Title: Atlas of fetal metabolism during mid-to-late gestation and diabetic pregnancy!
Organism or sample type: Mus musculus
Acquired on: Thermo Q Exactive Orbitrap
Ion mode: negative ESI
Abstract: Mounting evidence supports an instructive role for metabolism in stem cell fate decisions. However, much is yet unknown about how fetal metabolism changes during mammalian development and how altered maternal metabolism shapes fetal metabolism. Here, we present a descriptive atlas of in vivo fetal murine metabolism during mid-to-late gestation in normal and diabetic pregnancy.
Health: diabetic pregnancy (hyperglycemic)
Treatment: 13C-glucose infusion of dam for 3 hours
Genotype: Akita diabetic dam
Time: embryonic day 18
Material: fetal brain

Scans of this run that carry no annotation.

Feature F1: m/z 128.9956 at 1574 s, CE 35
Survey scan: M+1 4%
'128.9955' '100', '85.0281' '4', '68.9943' '61', '58.9925' '74'

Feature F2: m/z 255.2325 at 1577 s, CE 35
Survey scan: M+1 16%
'255.2324' '100', '166.0535' '2'

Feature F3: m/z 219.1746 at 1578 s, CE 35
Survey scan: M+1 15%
'219.2620' '1', '219.1747' '100', '219.1389' '1', '219.1139' '1'

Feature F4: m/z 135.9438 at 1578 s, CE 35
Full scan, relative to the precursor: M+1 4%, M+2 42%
'135.9437' '71', '109.9708' '2', '109.9406' '100'

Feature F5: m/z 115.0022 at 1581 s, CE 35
'71.0486' '6', '71.0125' '100', '68.9943' '12', '51.0800' '3'

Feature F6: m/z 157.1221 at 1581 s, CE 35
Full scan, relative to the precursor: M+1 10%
'157.1221' '100', '113.0596' '15', '90.9699' '11', '82.9287' '3'

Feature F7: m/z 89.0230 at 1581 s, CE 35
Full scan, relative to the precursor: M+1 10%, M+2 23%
'89.0231' '100', '73.0102' '6'

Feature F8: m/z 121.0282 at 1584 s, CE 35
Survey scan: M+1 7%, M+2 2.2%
'121.0281' '100', '117.8670' '9', '94.9919' '19', '93.0331' '25', '79.9557' '9', '64.9323' '7'

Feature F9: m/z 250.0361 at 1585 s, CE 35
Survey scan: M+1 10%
'166.0531' '100', '79.9561' '2'

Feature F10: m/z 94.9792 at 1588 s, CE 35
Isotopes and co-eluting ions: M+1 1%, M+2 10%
'94.9792' '74', '76.9686' '100'

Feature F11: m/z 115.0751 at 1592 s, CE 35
'115.0750' '40', '71.0488' '11', '71.0125' '100', '50.9843' '5'

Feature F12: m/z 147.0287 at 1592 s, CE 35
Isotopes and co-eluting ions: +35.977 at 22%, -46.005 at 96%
'147.0272' '100', '69.2411' '55', '53.1090' '52', '52.8223' '51', '50.6720' '62'

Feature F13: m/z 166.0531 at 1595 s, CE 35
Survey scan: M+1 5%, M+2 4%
'166.0531' '100', '122.9661' '1', '80.9638' '3', '79.9559' '34', '68.9944' '6'

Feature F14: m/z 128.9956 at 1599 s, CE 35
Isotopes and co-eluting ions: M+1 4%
'128.9955' '100', '120.9198' '3', '111.0438' '3', '85.0281' '7', '76.0763' '3', '68.9943' '76', '58.9925' '85'

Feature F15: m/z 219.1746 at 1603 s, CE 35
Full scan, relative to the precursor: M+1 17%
'219.2652' '1', '219.1746' '100', '219.1145' '1', '219.0959' '1'

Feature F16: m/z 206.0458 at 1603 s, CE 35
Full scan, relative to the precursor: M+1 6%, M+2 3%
'166.0531' '100', '79.9557' '7'

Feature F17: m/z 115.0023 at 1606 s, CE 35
'115.0022' '12', '71.0487' '18', '71.0125' '100', '68.9943' '13', '59.0125' '8'

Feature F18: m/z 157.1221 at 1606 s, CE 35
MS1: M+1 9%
'157.1222' '100', '113.0597' '10', '95.0490' '3', '90.9700' '13'

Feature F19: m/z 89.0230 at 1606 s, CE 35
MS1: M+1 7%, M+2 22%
'89.0230' '100', '83.0453' '4', '73.0102' '6', '52.9018' '4'

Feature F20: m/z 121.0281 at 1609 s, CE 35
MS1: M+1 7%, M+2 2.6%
'121.0281' '100', '93.0332' '11', '76.0021' '7', '73.8945' '7', '69.9452' '8', '68.0175' '7', '66.0555' '7'

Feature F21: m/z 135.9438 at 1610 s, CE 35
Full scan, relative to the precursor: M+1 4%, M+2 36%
'135.9438' '71', '110.9439' '3', '109.9407' '100', '95.8713' '2'

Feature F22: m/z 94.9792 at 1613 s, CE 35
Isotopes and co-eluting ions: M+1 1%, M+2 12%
'94.9792' '77', '76.9686' '100'

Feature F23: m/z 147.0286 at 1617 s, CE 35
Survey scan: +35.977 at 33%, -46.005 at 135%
'147.0277' '100', '60.5600' '47', '58.7887' '45'

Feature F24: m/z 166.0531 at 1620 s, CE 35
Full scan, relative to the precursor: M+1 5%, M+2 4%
'166.0531' '100', '122.9660' '2', '80.9639' '3', '79.9559' '38', '68.9944' '6'

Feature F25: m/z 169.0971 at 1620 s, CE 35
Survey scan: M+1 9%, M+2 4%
'169.0970' '100', '140.0700' '3', '125.0956' '7', '89.0719' '2', '78.0828' '2', '71.0124' '7', '68.0127' '2'

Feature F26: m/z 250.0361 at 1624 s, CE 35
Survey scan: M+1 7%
'166.0531' '100', '79.9559' '3'

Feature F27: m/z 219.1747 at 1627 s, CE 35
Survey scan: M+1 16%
'219.2606' '1', '219.2090' '1', '219.1747' '100', '219.1149' '1'

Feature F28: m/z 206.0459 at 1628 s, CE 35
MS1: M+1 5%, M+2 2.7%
'166.0531' '100', '79.9557' '7'

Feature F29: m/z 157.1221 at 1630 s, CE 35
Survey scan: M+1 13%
'157.1221' '100', '130.1590' '3', '113.0593' '15', '90.9701' '20'

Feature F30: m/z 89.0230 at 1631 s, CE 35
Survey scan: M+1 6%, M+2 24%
'89.0231' '100', '67.0175' '4', '64.8041' '5'

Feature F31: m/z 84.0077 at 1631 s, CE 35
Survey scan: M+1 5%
'81.5770' '80', '72.7924' '100', '68.0287' '89', '66.2684' '86', '58.3814' '89'

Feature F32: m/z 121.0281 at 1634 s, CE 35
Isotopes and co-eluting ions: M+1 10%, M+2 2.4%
'121.0279' '100', '97.0750' '9', '94.9916' '15', '93.0332' '22', '79.9559' '13'

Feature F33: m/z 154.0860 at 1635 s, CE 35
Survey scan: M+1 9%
'154.0862' '100', '147.8462' '9', '127.0245' '8', '94.9327' '6', '58.9002' '7'

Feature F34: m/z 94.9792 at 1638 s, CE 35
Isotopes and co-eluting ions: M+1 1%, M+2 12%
'94.9792' '77', '76.9686' '100'

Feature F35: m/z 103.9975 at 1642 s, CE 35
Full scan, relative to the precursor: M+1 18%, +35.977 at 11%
'92.0263' '6', '87.5683' '5', '83.4858' '5', '70.6178' '5', '60.0077' '100', '56.7083' '5', '56.1239' '5'

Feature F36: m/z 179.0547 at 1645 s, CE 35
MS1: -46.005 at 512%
'179.0543' '77', '134.9714' '70', '87.0073' '100', '64.9437' '54', '52.8958' '53'

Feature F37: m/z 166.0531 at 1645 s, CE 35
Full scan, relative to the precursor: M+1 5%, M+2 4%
'166.0531' '100', '122.9660' '1', '80.9638' '3', '79.9559' '35', '68.9943' '5'

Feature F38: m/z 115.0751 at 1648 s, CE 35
'115.0750' '53', '99.9240' '8', '71.0489' '15', '71.0124' '100', '68.9942' '15', '51.9389' '6'

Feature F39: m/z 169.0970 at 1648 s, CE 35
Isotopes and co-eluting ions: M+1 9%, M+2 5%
'169.0970' '100', '125.1057' '2', '125.0963' '3', '102.0425' '2', '92.0000' '2', '71.0123' '7', '68.0126' '4'

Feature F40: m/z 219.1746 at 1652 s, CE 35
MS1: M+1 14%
'219.2653' '1', '219.2204' '1', '219.1747' '100', '219.1397' '1', '219.1159' '1', '219.0963' '1'

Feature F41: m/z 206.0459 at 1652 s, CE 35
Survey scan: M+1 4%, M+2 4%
'166.0531' '100', '79.9557' '6'

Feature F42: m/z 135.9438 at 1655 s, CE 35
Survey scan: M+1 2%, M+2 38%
'135.9438' '82', '109.9407' '100', '93.0138' '3', '84.5693' '3', '69.2180' '3', '61.8298' '3', '53.6356' '2', '52.4646' '2'

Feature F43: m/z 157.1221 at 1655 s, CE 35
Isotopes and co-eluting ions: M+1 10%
'157.1221' '100', '113.0598' '14', '100.0598' '3', '90.9699' '16', '71.9515' '3'

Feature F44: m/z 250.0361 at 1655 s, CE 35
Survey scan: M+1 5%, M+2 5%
'166.0531' '100', '79.9558' '3'

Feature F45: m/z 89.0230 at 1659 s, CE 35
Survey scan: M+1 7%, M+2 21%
'89.0230' '100', '82.8363' '4', '76.9518' '5', '62.3418' '5', '55.5617' '3', '54.8842' '4'

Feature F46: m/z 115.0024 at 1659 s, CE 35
'115.0025' '7', '71.0488' '8', '71.0124' '100', '68.9945' '12', '64.0753' '4', '51.9899' '4'

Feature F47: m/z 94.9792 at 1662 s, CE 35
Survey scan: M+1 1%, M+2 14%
'94.9792' '77', '76.9686' '100'

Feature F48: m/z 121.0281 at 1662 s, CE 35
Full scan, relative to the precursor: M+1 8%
'121.0282' '100', '94.9917' '12', '93.0331' '19', '79.9557' '8', '62.0383' '7'

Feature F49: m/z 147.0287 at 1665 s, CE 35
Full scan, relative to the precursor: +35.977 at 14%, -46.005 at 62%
'95.1331' '80', '90.9204' '93', '81.0998' '100', '64.0899' '76', '59.9059' '67', '55.9892' '67'

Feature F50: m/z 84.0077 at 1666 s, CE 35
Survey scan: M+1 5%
'66.7478' '100'

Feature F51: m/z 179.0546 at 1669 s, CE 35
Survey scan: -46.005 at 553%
'141.9564' '95', '140.8694' '100', '140.1165' '79', '138.1193' '76', '121.1435' '78'

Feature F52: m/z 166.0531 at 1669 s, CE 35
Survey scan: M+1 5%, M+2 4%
'166.0531' '100', '122.9665' '2', '80.9637' '3', '79.9559' '35', '68.9943' '5'

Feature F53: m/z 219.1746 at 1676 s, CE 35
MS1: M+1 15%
'219.2498' '1', '219.2083' '1', '219.1746' '100', '219.1317' '1', '219.1159' '1', '219.0902' '1'

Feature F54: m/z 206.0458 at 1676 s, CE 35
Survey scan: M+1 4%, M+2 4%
'188.9383' '2', '166.0531' '100', '79.9558' '8'

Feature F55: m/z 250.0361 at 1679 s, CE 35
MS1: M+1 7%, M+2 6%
'206.0464' '2', '166.0766' '2', '166.0531' '100', '79.9559' '3'

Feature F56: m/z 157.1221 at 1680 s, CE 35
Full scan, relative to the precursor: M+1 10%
'157.1222' '100', '113.0594' '14', '95.0495' '3', '90.9699' '24', '84.8759' '3', '55.9356' '2'

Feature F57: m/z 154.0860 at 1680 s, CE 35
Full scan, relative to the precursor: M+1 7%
'154.0862' '100', '127.0248' '19', '91.8590' '8', '85.0027' '7'
